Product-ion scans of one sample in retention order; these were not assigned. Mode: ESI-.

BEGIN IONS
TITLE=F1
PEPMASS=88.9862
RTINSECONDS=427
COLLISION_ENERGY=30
60.9913 100
71.0121 6
87.0072 5
88.9862 56
END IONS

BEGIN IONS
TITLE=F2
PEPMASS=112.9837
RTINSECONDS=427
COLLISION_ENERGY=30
68.9560 9
68.9938 100
69.0328 31
85.0276 28
112.9835 4
END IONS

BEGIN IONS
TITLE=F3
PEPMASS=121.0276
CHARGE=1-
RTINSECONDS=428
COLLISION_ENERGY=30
66.0330 1
93.0325 1
94.0279 15
108.0196 1
121.0276 100
END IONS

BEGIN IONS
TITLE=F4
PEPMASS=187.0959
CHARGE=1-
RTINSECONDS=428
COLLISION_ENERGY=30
59.0121 5
61.9866 22
87.9234 10
97.0636 4
99.9238 26
103.9179 5
115.9189 14
116.9267 8
122.8922 14
123.9445 9
125.0952 88
125.8709 8
126.0986 6
141.8663 100
142.9259 7
143.9241 7
143.9369 5
157.8609 4
159.8769 61
187.0958 73
END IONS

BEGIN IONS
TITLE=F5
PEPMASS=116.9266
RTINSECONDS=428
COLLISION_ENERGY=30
59.0121 5
73.0277 92
74.0229 6
99.0069 10
99.9239 11
116.9266 100
END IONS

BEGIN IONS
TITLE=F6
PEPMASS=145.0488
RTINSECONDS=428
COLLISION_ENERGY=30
59.0119 8
83.0482 100
85.9280 9
87.9234 15
99.0797 33
99.9235 8
100.9515 16
101.0591 73
101.9500 37
102.0330 37
102.0538 14
102.9212 11
103.9178 9
110.8612 8
115.9191 11
118.0276 11
145.0483 47
END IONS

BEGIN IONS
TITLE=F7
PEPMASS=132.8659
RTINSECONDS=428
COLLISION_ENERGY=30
71.0120 2
92.0236 6
107.0344 26
115.0017 2
115.9188 2
132.8660 100
END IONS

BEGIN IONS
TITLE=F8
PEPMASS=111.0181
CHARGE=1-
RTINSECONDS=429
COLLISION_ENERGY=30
67.0171 1
67.0283 1
68.0121 1
69.9345 1
70.0281 1
83.0119 1
111.0181 100
END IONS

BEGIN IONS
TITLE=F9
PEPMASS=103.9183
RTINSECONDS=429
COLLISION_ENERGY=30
59.0120 2
72.9913 5
75.0070 4
87.9233 3
103.9183 100
END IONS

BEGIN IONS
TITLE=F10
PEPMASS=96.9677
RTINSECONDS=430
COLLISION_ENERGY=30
78.9572 100
96.9678 17
END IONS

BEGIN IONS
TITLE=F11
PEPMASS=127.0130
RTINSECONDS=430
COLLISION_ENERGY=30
53.0310 5
71.0002 5
82.0280 28
83.0482 10
84.0435 11
85.0277 5
86.0225 6
104.0552 5
127.0129 100
END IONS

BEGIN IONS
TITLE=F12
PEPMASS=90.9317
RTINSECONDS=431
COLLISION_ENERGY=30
60.9911 1
62.9956 1
65.0126 1
90.9317 100
END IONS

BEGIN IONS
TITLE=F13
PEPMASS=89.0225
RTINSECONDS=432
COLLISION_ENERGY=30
60.9913 52
71.0119 4
89.0225 100
END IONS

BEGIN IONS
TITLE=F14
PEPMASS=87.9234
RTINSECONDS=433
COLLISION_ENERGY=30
60.9913 100
END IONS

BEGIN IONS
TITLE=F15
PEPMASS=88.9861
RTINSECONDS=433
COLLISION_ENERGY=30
60.9913 100
71.0121 6
88.9862 55
END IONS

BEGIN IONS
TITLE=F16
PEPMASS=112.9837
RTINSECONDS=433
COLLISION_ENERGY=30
68.9586 11
68.9939 100
69.0328 23
85.0277 28
END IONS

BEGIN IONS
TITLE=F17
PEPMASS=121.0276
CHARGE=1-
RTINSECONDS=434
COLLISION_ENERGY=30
66.0331 1
93.0328 1
94.0279 15
108.0196 1
121.0276 100
END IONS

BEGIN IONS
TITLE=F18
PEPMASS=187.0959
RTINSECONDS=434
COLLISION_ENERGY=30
59.0120 6
61.9866 24
87.9234 16
97.0639 5
99.9239 28
103.9186 6
115.9188 15
116.9263 8
122.8923 13
123.9447 9
125.0953 90
125.8715 6
126.0982 4
141.8663 100
142.9254 7
143.9238 6
143.9369 4
157.8610 5
159.8770 64
169.0845 4
187.0956 69
END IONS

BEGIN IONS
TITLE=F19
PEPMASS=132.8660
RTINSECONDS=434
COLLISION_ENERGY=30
71.0119 2
92.0235 5
107.0344 24
115.0017 1
115.9188 3
132.8660 100
END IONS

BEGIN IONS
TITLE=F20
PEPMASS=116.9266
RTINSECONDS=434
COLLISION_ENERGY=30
59.0121 5
72.0072 4
73.0277 83
74.0229 7
99.0069 8
99.9240 16
116.9266 100
END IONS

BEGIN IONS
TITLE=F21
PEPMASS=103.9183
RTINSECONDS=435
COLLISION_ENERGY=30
59.0120 2
72.9914 4
75.0068 5
87.9233 3
103.9183 100
END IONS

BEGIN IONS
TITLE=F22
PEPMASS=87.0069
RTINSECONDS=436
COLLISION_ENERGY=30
59.0118 3
69.0904 4
69.0939 8
87.0069 100
END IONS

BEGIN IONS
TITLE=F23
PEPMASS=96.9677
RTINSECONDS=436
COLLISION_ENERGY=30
78.9572 100
96.9678 18
END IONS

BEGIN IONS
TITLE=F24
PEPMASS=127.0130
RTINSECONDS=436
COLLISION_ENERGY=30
54.9819 4
67.9265 4
68.9959 4
69.8786 9
82.0278 20
83.0116 5
83.0483 7
84.0436 7
85.0276 6
86.0228 10
99.0068 5
122.8363 4
127.0130 100
END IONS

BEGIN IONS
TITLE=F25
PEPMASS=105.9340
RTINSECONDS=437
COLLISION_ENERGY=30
87.9235 100
89.9236 18
103.9185 36
105.9338 19
END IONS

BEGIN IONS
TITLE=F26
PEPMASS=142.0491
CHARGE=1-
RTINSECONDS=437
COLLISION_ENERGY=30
59.0192 4
99.0433 18
108.9886 5
123.9010 5
142.0490 100
END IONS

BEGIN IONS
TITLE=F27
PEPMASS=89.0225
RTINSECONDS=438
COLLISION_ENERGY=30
60.9913 51
71.0120 4
89.0225 100
END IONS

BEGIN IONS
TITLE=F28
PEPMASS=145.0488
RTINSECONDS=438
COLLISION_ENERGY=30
59.0121 13
83.0483 80
87.9232 14
99.0797 16
99.9236 12
100.9513 17
101.0587 100
101.9498 14
102.0328 34
102.0543 11
103.9178 11
123.9451 8
128.0329 9
133.9635 7
145.0484 61
END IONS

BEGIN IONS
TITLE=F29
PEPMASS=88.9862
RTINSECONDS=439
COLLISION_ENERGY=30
60.9913 100
71.0120 5
88.9862 56
END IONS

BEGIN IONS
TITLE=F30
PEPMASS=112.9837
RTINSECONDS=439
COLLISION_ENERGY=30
68.9938 100
69.0327 33
85.0275 26
112.9843 7
END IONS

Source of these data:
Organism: Homo sapiens
Study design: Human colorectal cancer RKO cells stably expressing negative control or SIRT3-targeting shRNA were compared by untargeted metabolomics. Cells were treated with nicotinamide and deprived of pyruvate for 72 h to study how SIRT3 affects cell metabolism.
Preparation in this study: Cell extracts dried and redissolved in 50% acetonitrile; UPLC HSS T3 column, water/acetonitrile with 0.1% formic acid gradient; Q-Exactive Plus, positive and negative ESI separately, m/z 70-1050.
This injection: strain: RKO; time: 72 h pyruvate deprivation; material: colorectal cancer cells; method: negative mode, HSS T3 reversed phase; genotype: SIRT3 knockdown (shSIRT3); treatment: nicotinamide 10 mM for 6 h, then pyruvate deprivation
Study: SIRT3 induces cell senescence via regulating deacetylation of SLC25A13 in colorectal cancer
